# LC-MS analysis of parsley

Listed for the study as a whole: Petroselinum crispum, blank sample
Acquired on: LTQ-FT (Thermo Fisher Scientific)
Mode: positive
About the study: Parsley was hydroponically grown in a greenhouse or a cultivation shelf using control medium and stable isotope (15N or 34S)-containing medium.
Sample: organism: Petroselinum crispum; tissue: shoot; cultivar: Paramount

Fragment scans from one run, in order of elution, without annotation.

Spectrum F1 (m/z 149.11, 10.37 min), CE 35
mz_array = [130.98];
intensity_array = [100];

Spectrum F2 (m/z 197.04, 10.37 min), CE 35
mz_array = [83.22, 104.91, 106.95, 119.00, 124.78, 126.98, 132.93, 134.21, 135.09, 137.13, 139.03, 141.11, 150.99, 152.95, 153.98, 155.00, 155.92, 161.05, 169.05, 176.88, 179.10, 184.71, 185.36, 187.63];
intensity_array = [5, 52, 5, 20, 5, 5, 8, 4, 17, 5, 5, 15, 39, 11, 4, 11, 29, 15, 25, 12, 100, 5, 4, 4];

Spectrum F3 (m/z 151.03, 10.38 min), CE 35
mz_array = [109.86, 127.86, 132.00];
intensity_array = [100, 4, 4];

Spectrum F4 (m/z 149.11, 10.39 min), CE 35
mz_array = [130.98];
intensity_array = [100];

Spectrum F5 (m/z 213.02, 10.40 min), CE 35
mz_array = [68.93, 85.05, 87.97, 98.93, 111.12, 120.91, 127.01, 129.02, 131.08, 139.05, 150.99, 153.16, 155.13, 166.28, 166.90, 169.21, 171.80, 177.08, 180.87, 185.25, 189.92, 192.02, 194.34, 195.12, 200.89, 203.19, 203.96, 207.12];
intensity_array = [5, 4, 9, 4, 9, 5, 7, 4, 11, 7, 5, 13, 9, 11, 94, 7, 57, 17, 8, 6, 13, 15, 18, 100, 5, 10, 12, 10];

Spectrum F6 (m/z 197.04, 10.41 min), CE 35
mz_array = [80.97, 97.17, 104.97, 109.07, 119.00, 127.19, 135.03, 137.02, 138.04, 139.04, 140.07, 141.03, 150.93, 152.95, 154.92, 155.96, 160.95, 167.91, 169.11, 175.04, 176.29, 177.11, 179.08, 182.26, 184.35, 185.40];
intensity_array = [3, 3, 54, 4, 19, 3, 21, 18, 3, 13, 12, 16, 23, 4, 17, 16, 3, 5, 19, 4, 7, 8, 100, 4, 3, 8];

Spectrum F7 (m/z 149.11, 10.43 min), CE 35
mz_array = [131.00];
intensity_array = [100];

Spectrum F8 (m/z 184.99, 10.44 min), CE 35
mz_array = [140.96, 143.84, 167.03];
intensity_array = [91, 100, 6];

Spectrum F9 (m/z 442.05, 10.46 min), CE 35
mz_array = [157.22, 236.19, 237.21, 238.30, 252.13, 268.78, 301.71, 303.10, 315.42, 325.48, 328.80, 337.52, 368.22, 383.14, 395.79, 401.26, 406.23, 417.49, 419.11, 423.53, 424.35, 433.57];
intensity_array = [18, 32, 37, 8, 23, 23, 22, 7, 13, 12, 12, 10, 32, 14, 100, 44, 11, 28, 56, 25, 93, 29];

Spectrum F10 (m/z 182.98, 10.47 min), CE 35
mz_array = [141.82, 147.01, 164.99];
intensity_array = [100, 7, 17];

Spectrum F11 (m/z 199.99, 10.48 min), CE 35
mz_array = [83.00, 158.85, 179.63, 182.10, 182.99];
intensity_array = [4, 100, 3, 4, 3];

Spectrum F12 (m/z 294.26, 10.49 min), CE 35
mz_array = [248.09, 249.07, 253.02, 276.00];
intensity_array = [24, 100, 5, 6];

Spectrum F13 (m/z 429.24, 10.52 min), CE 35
mz_array = [121.10, 140.60, 149.09, 199.35, 203.48, 276.12, 280.90, 282.71, 289.21, 295.51, 313.32, 314.09, 315.08, 316.12, 317.61, 331.21, 353.62, 369.75, 371.35, 383.28, 385.06, 388.09, 393.36, 400.62, 406.08, 410.20, 411.33, 415.28];
intensity_array = [6, 7, 14, 8, 7, 7, 9, 11, 33, 13, 17, 6, 17, 6, 6, 13, 17, 8, 12, 74, 8, 30, 21, 8, 17, 25, 100, 14];

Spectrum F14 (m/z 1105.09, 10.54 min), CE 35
mz_array = [936.63];
intensity_array = [100];

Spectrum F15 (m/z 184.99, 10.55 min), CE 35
mz_array = [140.92, 143.90, 167.05];
intensity_array = [95, 100, 10];

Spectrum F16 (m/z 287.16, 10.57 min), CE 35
mz_array = [103.04, 119.27, 123.99, 131.20, 155.13, 159.21, 163.22, 164.90, 174.98, 185.04, 187.10, 188.91, 191.29, 203.05, 224.86, 226.39, 227.21, 241.08, 243.15, 245.30, 246.00, 251.38, 258.54, 259.26, 266.85, 269.05, 278.29, 286.84];
intensity_array = [5, 5, 7, 5, 4, 4, 7, 5, 21, 8, 5, 11, 5, 76, 22, 8, 5, 10, 4, 4, 16, 8, 5, 15, 5, 100, 23, 5];

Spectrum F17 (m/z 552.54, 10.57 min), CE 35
mz_array = [238.90, 320.81, 322.92, 336.83, 354.71, 367.05, 369.12, 370.30, 388.36, 400.85, 403.86, 405.10, 442.08, 466.82, 468.18, 469.09, 485.00, 488.28, 489.89, 493.06, 505.89, 506.63, 507.29, 522.77, 524.27, 533.94, 535.17];
intensity_array = [6, 8, 11, 7, 5, 6, 3, 6, 3, 4, 3, 4, 3, 8, 41, 100, 15, 4, 11, 5, 17, 18, 7, 4, 3, 18, 6];

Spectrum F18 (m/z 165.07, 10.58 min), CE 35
mz_array = [102.93, 146.95];
intensity_array = [100, 9];

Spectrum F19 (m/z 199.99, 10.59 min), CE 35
mz_array = [83.01, 158.82, 181.27, 182.08];
intensity_array = [4, 100, 4, 9];

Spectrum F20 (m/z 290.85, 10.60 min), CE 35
mz_array = [206.79];
intensity_array = [100];

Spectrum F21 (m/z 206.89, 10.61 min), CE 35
mz_array = [122.81];
intensity_array = [100];

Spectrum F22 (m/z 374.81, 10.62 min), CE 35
mz_array = [290.81];
intensity_array = [100];

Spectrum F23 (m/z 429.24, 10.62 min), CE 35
mz_array = [163.24, 201.11, 239.27, 247.56, 252.02, 265.22, 274.72, 276.74, 280.44, 289.31, 292.54, 295.33, 299.11, 303.53, 313.22, 325.57, 343.10, 344.96, 351.42, 359.42, 360.97, 371.16, 382.78, 388.26, 393.29, 400.75, 410.69, 411.42];
intensity_array = [11, 12, 5, 4, 7, 7, 16, 22, 6, 9, 45, 6, 9, 11, 10, 7, 8, 64, 10, 5, 10, 15, 36, 6, 60, 14, 43, 100];

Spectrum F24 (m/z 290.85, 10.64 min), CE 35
mz_array = [206.80];
intensity_array = [100];

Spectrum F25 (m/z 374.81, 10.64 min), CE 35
mz_array = [290.73];
intensity_array = [100];

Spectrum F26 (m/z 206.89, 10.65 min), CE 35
mz_array = [122.80];
intensity_array = [100];

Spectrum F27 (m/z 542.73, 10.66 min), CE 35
mz_array = [290.77, 374.54, 458.48];
intensity_array = [11, 6, 100];

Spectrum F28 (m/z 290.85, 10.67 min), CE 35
mz_array = [206.81];
intensity_array = [100];

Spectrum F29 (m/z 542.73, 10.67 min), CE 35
mz_array = [290.81, 374.67, 458.51];
intensity_array = [11, 5, 100];

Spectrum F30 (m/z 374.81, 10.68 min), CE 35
mz_array = [290.81];
intensity_array = [100];

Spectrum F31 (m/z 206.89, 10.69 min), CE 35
mz_array = [122.79];
intensity_array = [100];

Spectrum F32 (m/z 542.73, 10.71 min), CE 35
mz_array = [290.76, 374.51, 458.51];
intensity_array = [11, 6, 100];

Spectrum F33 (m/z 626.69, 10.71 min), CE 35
mz_array = [458.50, 542.46];
intensity_array = [16, 100];

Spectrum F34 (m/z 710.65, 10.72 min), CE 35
mz_array = [290.70, 458.57, 542.44, 625.78, 626.38];
intensity_array = [5, 22, 100, 4, 16];

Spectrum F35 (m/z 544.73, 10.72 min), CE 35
mz_array = [290.83, 292.78, 376.61, 458.50, 459.88, 460.61];
intensity_array = [7, 10, 6, 19, 18, 100];

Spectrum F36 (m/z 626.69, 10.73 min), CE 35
mz_array = [458.61, 542.42];
intensity_array = [15, 100];

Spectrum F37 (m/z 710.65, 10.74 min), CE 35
mz_array = [290.80, 458.59, 541.93, 542.60, 625.95, 626.57];
intensity_array = [8, 27, 11, 100, 6, 17];

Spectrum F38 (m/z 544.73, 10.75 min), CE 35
mz_array = [290.79, 292.81, 376.55, 458.51, 460.49];
intensity_array = [6, 8, 5, 17, 100];

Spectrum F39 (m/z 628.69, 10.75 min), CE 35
mz_array = [458.45, 460.11, 460.73, 542.42, 543.83, 544.46];
intensity_array = [5, 5, 11, 15, 11, 100];

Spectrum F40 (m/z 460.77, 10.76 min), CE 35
mz_array = [192.99, 206.96, 208.83, 290.74, 292.76, 374.34, 376.65];
intensity_array = [5, 20, 12, 54, 100, 3, 45];

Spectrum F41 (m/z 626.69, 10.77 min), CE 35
mz_array = [458.51, 542.39];
intensity_array = [15, 100];

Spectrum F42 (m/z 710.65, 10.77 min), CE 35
mz_array = [290.78, 458.66, 542.44, 625.68, 626.35];
intensity_array = [5, 24, 100, 4, 19];

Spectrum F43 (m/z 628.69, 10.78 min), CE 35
mz_array = [458.53, 460.71, 542.47, 544.45];
intensity_array = [4, 14, 14, 100];

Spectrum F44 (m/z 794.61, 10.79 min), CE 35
mz_array = [290.66, 458.61, 542.43, 625.79, 626.41, 709.72, 710.41];
intensity_array = [5, 20, 100, 8, 34, 12, 48];

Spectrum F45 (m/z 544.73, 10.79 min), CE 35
mz_array = [290.72, 292.79, 376.74, 458.62, 460.42];
intensity_array = [6, 8, 4, 14, 100];

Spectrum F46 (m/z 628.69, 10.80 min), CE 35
mz_array = [458.62, 460.60, 542.38, 544.44];
intensity_array = [5, 17, 12, 100];

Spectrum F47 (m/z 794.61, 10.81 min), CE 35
mz_array = [290.70, 458.51, 542.49, 625.55, 626.35, 709.68, 710.29];
intensity_array = [5, 21, 100, 3, 38, 15, 46];

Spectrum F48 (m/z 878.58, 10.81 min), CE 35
mz_array = [290.79, 458.58, 542.49, 626.38, 709.59, 710.39, 794.18];
intensity_array = [5, 27, 100, 26, 15, 65, 88];

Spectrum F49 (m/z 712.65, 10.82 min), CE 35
mz_array = [290.78, 292.74, 458.47, 460.57, 542.40, 543.90, 544.55, 626.16, 627.56, 628.49];
intensity_array = [5, 3, 12, 25, 39, 27, 100, 4, 9, 20];

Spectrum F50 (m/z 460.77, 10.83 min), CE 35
mz_array = [206.87, 208.85, 290.75, 292.77, 374.39, 376.57];
intensity_array = [11, 13, 65, 100, 6, 28];

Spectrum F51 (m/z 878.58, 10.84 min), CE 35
mz_array = [290.84, 458.58, 542.49, 626.40, 710.20, 793.56, 794.27];
intensity_array = [8, 32, 100, 44, 87, 5, 77];
